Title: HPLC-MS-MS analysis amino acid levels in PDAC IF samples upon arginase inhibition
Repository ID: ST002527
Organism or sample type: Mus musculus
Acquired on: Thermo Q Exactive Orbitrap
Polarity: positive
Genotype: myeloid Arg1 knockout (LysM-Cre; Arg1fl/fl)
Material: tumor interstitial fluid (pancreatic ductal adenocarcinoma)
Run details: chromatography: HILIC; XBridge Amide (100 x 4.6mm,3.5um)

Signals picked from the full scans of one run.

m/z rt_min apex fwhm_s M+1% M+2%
116.8907 6.98 3.5e4 37 - -
110.0598 6.98 2.9e4 34 - -
87.0916 6.98 2.9e4 39 - -
194.1173 7.00 6.2e5 10 - -
124.0869 7.00 5.7e5 13 5 -
117.1134 7.00 4.6e5 7 - -
199.1802 7.00 3.9e5 9 12 -
115.0631 7.00 3.2e5 9 - -
137.0370 7.00 2.3e5 11 - -
402.2325 7.00 2.0e5 7 - -
251.1013 7.00 2.0e5 6 - -
196.0958 7.00 1.9e5 7 - -
126.0662 7.00 1.8e5 9 - -
407.1879 7.00 1.4e5 6 - -
86.0712 7.00 1.4e5 10 - -
290.1593 7.00 9.4e4 9 - -
287.1956 7.00 8.8e4 6 - -
242.1131 7.00 8.8e4 7 - -
239.2113 7.00 6.2e4 6 - -
404.1413 7.00 6.0e4 7 - -
214.9424 7.00 5.9e4 6 - -
261.1306 7.00 5.7e4 24 - -
263.1386 7.00 5.6e4 9 - -
98.0963 7.00 4.7e4 7 - -
123.0915 7.00 4.0e4 25 - -
240.1015 7.02 6.6e5 9 17 -
166.0722 7.02 5.8e5 9 - -
137.0527 7.02 3.7e5 13 - -
198.0102 7.02 3.5e5 24 8 33
210.1333 7.02 2.5e5 9 - -
113.1072 7.02 2.5e5 28 - -
236.1501 7.02 1.7e5 6 - -
209.9869 7.02 1.6e5 22 - -
182.0480 7.02 1.2e5 12 - -
298.1140 7.02 9.3e4 12 - -
114.1275 7.02 9.1e4 7 - -
274.0807 7.02 9.0e4 7 - -
137.0877 7.02 7.5e4 10 - -
170.9576 7.02 7.3e4 10 - -
182.1032 7.02 5.8e4 9 - -
